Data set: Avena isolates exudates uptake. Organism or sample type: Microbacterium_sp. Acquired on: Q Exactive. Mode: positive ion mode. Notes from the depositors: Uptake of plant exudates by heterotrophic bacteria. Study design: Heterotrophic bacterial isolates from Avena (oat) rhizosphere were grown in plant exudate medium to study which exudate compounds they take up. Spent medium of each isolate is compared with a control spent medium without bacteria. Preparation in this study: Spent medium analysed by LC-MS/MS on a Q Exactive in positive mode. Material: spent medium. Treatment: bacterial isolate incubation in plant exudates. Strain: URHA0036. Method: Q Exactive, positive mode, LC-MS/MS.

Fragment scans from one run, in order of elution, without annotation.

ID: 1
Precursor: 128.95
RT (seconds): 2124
|No.|m/e|rel. int. [%]|
|:-:|:-:|:-:|
|1|55.0553|12|
|2|62.9828|21|
|3|86.0968|4|
|4|103.8753|5|
|5|128.9538|100|
END

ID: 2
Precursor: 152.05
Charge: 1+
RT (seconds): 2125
|No.|m/e|rel. int. [%]|
|:-:|:-:|:-:|
|1|57.4105|1|
|2|58.0661|22|
|3|59.0740|25|
|4|76.8676|1|
|5|89.4060|2|
|6|89.4120|2|
|7|89.8287|1|
|8|94.5977|2|
|9|136.2909|1|
|10|152.0475|100|
END

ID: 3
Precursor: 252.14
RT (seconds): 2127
|No.|m/e|rel. int. [%]|
|:-:|:-:|:-:|
|1|51.3815|5|
|2|54.2845|5|
|3|61.1189|6|
|4|72.6595|9|
|5|98.9849|100|
|6|104.1074|52|
|7|120.5568|7|
|8|124.3221|6|
|9|129.7044|7|
|10|168.2443|8|
END

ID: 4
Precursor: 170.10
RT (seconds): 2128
|No.|m/e|rel. int. [%]|
|:-:|:-:|:-:|
|1|72.0452|32|
|2|83.0862|6|
|3|89.0717|62|
|4|170.0968|100|
END

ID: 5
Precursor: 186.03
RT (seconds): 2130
|No.|m/e|rel. int. [%]|
|:-:|:-:|:-:|
|1|59.9913|4|
|2|83.0864|6|
|3|88.0222|74|
|4|105.0482|5|
|5|163.0185|100|
|6|181.0293|78|
END

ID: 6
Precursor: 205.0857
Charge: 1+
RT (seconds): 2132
|No.|m/e|rel. int. [%]|
|:-:|:-:|:-:|
|1|57.0708|27|
|2|63.3677|5|
|3|79.3882|4|
|4|86.7139|4|
|5|95.2109|4|
|6|96.5616|4|
|7|101.6050|4|
|8|116.0534|21|
|9|143.7001|5|
|10|149.0237|100|
END

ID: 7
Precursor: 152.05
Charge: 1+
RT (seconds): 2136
|No.|m/e|rel. int. [%]|
|:-:|:-:|:-:|
|1|58.0661|17|
|2|59.0739|21|
|3|90.0170|1|
|4|152.0476|100|
END

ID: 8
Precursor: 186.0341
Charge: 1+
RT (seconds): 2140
|No.|m/e|rel. int. [%]|
|:-:|:-:|:-:|
|1|83.0860|8|
|2|88.0223|82|
|3|161.9393|5|
|4|163.0182|100|
|5|181.0288|87|
END

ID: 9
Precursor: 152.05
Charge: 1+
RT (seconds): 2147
|No.|m/e|rel. int. [%]|
|:-:|:-:|:-:|
|1|56.9524|2|
|2|58.0662|21|
|3|59.0740|32|
|4|109.0657|2|
|5|152.0476|100|
END

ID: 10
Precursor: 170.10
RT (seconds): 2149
|No.|m/e|rel. int. [%]|
|:-:|:-:|:-:|
|1|66.8911|3|
|2|72.0452|24|
|3|83.0863|5|
|4|89.0716|67|
|5|170.0967|100|
END

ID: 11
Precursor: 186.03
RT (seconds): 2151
|No.|m/e|rel. int. [%]|
|:-:|:-:|:-:|
|1|51.0202|5|
|2|83.0857|5|
|3|88.0223|98|
|4|130.9386|9|
|5|163.0187|100|
|6|181.0288|82|
END

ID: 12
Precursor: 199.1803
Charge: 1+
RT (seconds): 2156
|No.|m/e|rel. int. [%]|
|:-:|:-:|:-:|
|1|56.0368|3|
|2|69.0708|18|
|3|74.0973|100|
|4|75.1089|3|
|5|83.0860|4|
|6|100.0762|38|
|7|111.1173|20|
|8|175.9862|5|
|9|199.1805|43|
END

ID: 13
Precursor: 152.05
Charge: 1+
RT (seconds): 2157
|No.|m/e|rel. int. [%]|
|:-:|:-:|:-:|
|1|55.9935|1|
|2|58.0661|25|
|3|58.0905|1|
|4|59.0739|30|
|5|146.9419|2|
|6|152.0475|100|
END

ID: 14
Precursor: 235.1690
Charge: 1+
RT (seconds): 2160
|No.|m/e|rel. int. [%]|
|:-:|:-:|:-:|
|1|57.0708|6|
|2|61.9344|5|
|3|65.0607|6|
|4|128.9536|14|
|5|212.8509|8|
|6|227.9591|7|
|7|235.1689|100|
END

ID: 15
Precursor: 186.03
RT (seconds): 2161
|No.|m/e|rel. int. [%]|
|:-:|:-:|:-:|
|1|63.9174|5|
|2|83.0862|12|
|3|88.0223|80|
|4|163.0186|100|
|5|181.0291|87|
END

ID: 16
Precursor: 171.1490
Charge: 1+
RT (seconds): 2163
|No.|m/e|rel. int. [%]|
|:-:|:-:|:-:|
|1|72.0452|39|
|2|83.0862|10|
|3|89.0717|89|
|4|114.9620|4|
|5|171.1495|100|
END

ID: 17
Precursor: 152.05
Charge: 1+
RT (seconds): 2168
|No.|m/e|rel. int. [%]|
|:-:|:-:|:-:|
|1|58.0662|21|
|2|59.0740|25|
|3|77.0661|2|
|4|93.0708|2|
|5|152.0475|100|
END

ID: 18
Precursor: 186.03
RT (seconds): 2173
|No.|m/e|rel. int. [%]|
|:-:|:-:|:-:|
|1|83.0860|6|
|2|88.0224|97|
|3|158.8731|6|
|4|163.0182|100|
|5|181.0289|74|
END

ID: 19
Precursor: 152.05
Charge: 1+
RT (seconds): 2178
|No.|m/e|rel. int. [%]|
|:-:|:-:|:-:|
|1|58.0662|16|
|2|59.0740|29|
|3|83.0975|2|
|4|107.0855|4|
|5|152.0476|100|
END

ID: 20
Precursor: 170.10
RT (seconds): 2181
|No.|m/e|rel. int. [%]|
|:-:|:-:|:-:|
|1|72.0455|20|
|2|83.0865|5|
|3|89.0716|46|
|4|94.0755|4|
|5|170.0968|100|
END

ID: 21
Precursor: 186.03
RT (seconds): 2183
|No.|m/e|rel. int. [%]|
|:-:|:-:|:-:|
|1|83.0863|12|
|2|84.1045|7|
|3|88.0223|81|
|4|94.8694|7|
|5|163.0181|100|
|6|181.0296|73|
END

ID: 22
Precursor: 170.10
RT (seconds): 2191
|No.|m/e|rel. int. [%]|
|:-:|:-:|:-:|
|1|72.0452|26|
|2|89.0717|46|
|3|93.0579|5|
|4|170.0965|100|
END

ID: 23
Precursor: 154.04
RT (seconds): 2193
|No.|m/e|rel. int. [%]|
|:-:|:-:|:-:|
|1|58.0662|95|
|2|59.0740|100|
|3|60.0837|58|
|4|75.0274|50|
|5|131.9617|72|
|6|149.9724|78|
END

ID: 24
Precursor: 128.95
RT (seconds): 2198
|No.|m/e|rel. int. [%]|
|:-:|:-:|:-:|
|1|55.0554|11|
|2|62.9827|11|
|3|63.0041|6|
|4|79.0397|5|
|5|83.0864|6|
|6|128.9538|100|
END

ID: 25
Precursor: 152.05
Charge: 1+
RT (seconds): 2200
|No.|m/e|rel. int. [%]|
|:-:|:-:|:-:|
|1|58.0662|20|
|2|59.0740|25|
|3|74.9387|2|
|4|107.0853|3|
|5|152.0477|100|
END

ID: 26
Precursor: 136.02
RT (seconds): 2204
|No.|m/e|rel. int. [%]|
|:-:|:-:|:-:|
|1|62.9827|6|
|2|71.9401|5|
|3|81.0707|10|
|4|95.0862|10|
|5|111.8724|5|
|6|136.0219|100|
END

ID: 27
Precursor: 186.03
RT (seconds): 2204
|No.|m/e|rel. int. [%]|
|:-:|:-:|:-:|
|1|61.9518|6|
|2|74.8801|6|
|3|88.0223|100|
|4|130.9390|10|
|5|136.8408|7|
|6|150.9565|7|
|7|163.0186|70|
|8|181.0288|75|
END

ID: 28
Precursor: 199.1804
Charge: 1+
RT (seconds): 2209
|No.|m/e|rel. int. [%]|
|:-:|:-:|:-:|
|1|69.0708|19|
|2|74.0973|100|
|3|95.0611|4|
|4|100.0765|28|
|5|111.1173|17|
|6|175.9853|5|
|7|199.1812|47|
END

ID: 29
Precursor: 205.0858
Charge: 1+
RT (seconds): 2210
|No.|m/e|rel. int. [%]|
|:-:|:-:|:-:|
|1|57.0708|18|
|2|116.0535|25|
|3|149.0235|100|
|4|150.0277|5|
END

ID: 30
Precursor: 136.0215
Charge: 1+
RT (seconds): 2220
|No.|m/e|rel. int. [%]|
|:-:|:-:|:-:|
|1|72.1021|4|
|2|81.0708|12|
|3|95.0863|21|
|4|136.0217|100|
END

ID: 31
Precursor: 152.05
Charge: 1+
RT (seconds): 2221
|No.|m/e|rel. int. [%]|
|:-:|:-:|:-:|
|1|58.0661|22|
|2|59.0739|25|
|3|105.9737|2|
|4|124.0761|2|
|5|152.0474|100|
END

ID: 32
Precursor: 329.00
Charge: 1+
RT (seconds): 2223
|No.|m/e|rel. int. [%]|
|:-:|:-:|:-:|
|1|50.9096|3|
|2|64.9140|4|
|3|98.9848|100|
|4|113.9542|4|
|5|174.9926|18|
|6|176.9891|11|
END

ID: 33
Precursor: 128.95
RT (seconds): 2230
|No.|m/e|rel. int. [%]|
|:-:|:-:|:-:|
|1|55.0553|11|
|2|62.9827|28|
|3|82.0661|8|
|4|83.0862|9|
|5|84.0449|9|
|6|86.8910|8|
|7|128.9539|100|
END

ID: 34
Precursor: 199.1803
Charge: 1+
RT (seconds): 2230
|No.|m/e|rel. int. [%]|
|:-:|:-:|:-:|
|1|69.0709|18|
|2|74.0973|100|
|3|83.0864|4|
|4|95.0616|5|
|5|100.0763|28|
|6|111.1174|26|
|7|166.9998|5|
|8|175.0463|4|
|9|175.9861|4|
|10|199.1807|42|
END

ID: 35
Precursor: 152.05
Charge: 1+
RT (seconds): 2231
|No.|m/e|rel. int. [%]|
|:-:|:-:|:-:|
|1|58.0662|20|
|2|59.0739|27|
|3|62.9819|2|
|4|152.0474|100|
END

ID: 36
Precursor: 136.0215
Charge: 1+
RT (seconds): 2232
|No.|m/e|rel. int. [%]|
|:-:|:-:|:-:|
|1|81.0708|13|
|2|94.9684|5|
|3|95.0864|12|
|4|136.0219|100|
END

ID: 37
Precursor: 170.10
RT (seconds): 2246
|No.|m/e|rel. int. [%]|
|:-:|:-:|:-:|
|1|61.0564|3|
|2|72.0452|27|
|3|89.0717|46|
|4|92.0499|4|
|5|170.0967|100|
END

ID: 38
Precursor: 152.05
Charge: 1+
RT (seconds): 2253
|No.|m/e|rel. int. [%]|
|:-:|:-:|:-:|
|1|58.0661|17|
|2|59.0740|25|
|3|97.0658|3|
|4|107.0860|4|
|5|152.0477|100|
END

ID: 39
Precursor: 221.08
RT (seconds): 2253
|No.|m/e|rel. int. [%]|
|:-:|:-:|:-:|
|1|59.9789|9|
|2|73.0478|54|
|3|91.0582|100|
END

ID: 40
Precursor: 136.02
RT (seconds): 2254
|No.|m/e|rel. int. [%]|
|:-:|:-:|:-:|
|1|60.0731|4|
|2|81.0705|18|
|3|95.0862|11|
|4|136.0218|100|
END

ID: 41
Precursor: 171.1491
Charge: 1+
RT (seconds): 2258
|No.|m/e|rel. int. [%]|
|:-:|:-:|:-:|
|1|72.0453|44|
|2|83.0863|9|
|3|89.0717|71|
|4|119.9392|2|
|5|171.1495|100|
END

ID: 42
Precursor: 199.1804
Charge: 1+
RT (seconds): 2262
|No.|m/e|rel. int. [%]|
|:-:|:-:|:-:|
|1|69.0709|21|
|2|69.0957|3|
|3|74.0973|100|
|4|95.0615|3|
|5|100.0762|29|
|6|111.1174|18|
|7|199.1809|39|
END

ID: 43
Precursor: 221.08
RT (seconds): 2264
|No.|m/e|rel. int. [%]|
|:-:|:-:|:-:|
|1|62.9827|10|
|2|69.0576|7|
|3|70.0014|9|
|4|73.0476|35|
|5|91.0582|100|
|6|103.0497|8|
|7|146.9601|9|
|8|159.8969|10|
|9|207.8705|10|
END

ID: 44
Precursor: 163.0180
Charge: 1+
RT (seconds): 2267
|No.|m/e|rel. int. [%]|
|:-:|:-:|:-:|
|1|78.9524|6|
|2|105.0341|14|
|3|163.0184|100|
END

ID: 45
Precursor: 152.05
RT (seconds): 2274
|No.|m/e|rel. int. [%]|
|:-:|:-:|:-:|
|1|58.0661|18|
|2|59.0740|22|
|3|107.0864|4|
|4|152.0477|100|
END

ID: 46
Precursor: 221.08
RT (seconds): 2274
|No.|m/e|rel. int. [%]|
|:-:|:-:|:-:|
|1|69.9210|8|
|2|73.0477|43|
|3|91.0581|100|
|4|135.8862|9|
|5|153.9131|9|
END

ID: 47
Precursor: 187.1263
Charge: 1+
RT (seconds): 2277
|No.|m/e|rel. int. [%]|
|:-:|:-:|:-:|
|1|83.0863|17|
|2|88.0224|100|
|3|130.9387|5|
|4|178.0330|3|
|5|187.1269|57|
END

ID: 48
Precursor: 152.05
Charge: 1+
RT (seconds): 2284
|No.|m/e|rel. int. [%]|
|:-:|:-:|:-:|
|1|58.0662|20|
|2|59.0740|27|
|3|109.1015|3|
|4|152.0477|100|
END

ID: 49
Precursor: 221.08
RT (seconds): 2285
|No.|m/e|rel. int. [%]|
|:-:|:-:|:-:|
|1|62.9829|9|
|2|70.0010|7|
|3|73.0478|55|
|4|91.0581|100|
END

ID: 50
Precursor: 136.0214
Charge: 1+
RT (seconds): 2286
|No.|m/e|rel. int. [%]|
|:-:|:-:|:-:|
|1|81.0707|16|
|2|92.0688|4|
|3|93.0709|6|
|4|95.0862|19|
|5|136.0218|100|
END

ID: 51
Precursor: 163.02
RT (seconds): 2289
|No.|m/e|rel. int. [%]|
|:-:|:-:|:-:|
|1|52.0139|6|
|2|66.9466|6|
|3|105.0341|15|
|4|114.8653|6|
|5|146.1194|7|
|6|163.0186|100|
END

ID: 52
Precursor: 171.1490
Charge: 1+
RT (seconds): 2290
|No.|m/e|rel. int. [%]|
|:-:|:-:|:-:|
|1|72.0453|38|
|2|83.0863|6|
|3|89.0717|91|
|4|93.9650|3|
|5|171.1496|100|
END

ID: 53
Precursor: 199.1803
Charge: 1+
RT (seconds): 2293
|No.|m/e|rel. int. [%]|
|:-:|:-:|:-:|
|1|69.0707|18|
|2|74.0973|100|
|3|100.0763|35|
|4|111.1172|27|
|5|199.1815|42|
END

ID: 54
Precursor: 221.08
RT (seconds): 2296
|No.|m/e|rel. int. [%]|
|:-:|:-:|:-:|
|1|62.9827|13|
|2|73.0477|54|
|3|91.0581|100|
|4|158.2059|9|
|5|160.9469|9|
END

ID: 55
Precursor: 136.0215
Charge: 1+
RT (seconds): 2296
|No.|m/e|rel. int. [%]|
|:-:|:-:|:-:|
|1|81.0706|23|
|2|95.0861|17|
|3|107.0859|6|
|4|136.0218|100|
END

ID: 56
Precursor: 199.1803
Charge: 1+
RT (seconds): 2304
|No.|m/e|rel. int. [%]|
|:-:|:-:|:-:|
|1|69.0707|19|
|2|74.0973|100|
|3|95.0615|5|
|4|100.0762|30|
|5|105.0820|4|
|6|111.1173|21|
|7|138.8878|3|
|8|144.9548|4|
|9|199.1811|33|
END

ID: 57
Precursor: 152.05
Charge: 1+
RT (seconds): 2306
|No.|m/e|rel. int. [%]|
|:-:|:-:|:-:|
|1|53.0519|2|
|2|58.0662|16|
|3|59.0740|21|
|4|82.0412|2|
|5|134.0605|3|
|6|147.9584|2|
|7|152.0475|100|
END

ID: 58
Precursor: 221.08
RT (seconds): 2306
|No.|m/e|rel. int. [%]|
|:-:|:-:|:-:|
|1|73.0476|41|
|2|91.0581|100|
|3|94.8996|12|
|4|142.1503|12|
|5|181.1283|11|
|6|221.0840|66|
END

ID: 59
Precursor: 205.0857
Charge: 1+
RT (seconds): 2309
|No.|m/e|rel. int. [%]|
|:-:|:-:|:-:|
|1|57.0709|10|
|2|66.9946|4|
|3|116.0532|19|
|4|149.0236|100|
END

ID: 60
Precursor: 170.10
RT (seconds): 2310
|No.|m/e|rel. int. [%]|
|:-:|:-:|:-:|
|1|68.8848|2|
|2|72.0453|16|
|3|89.0715|41|
|4|170.0967|100|
END
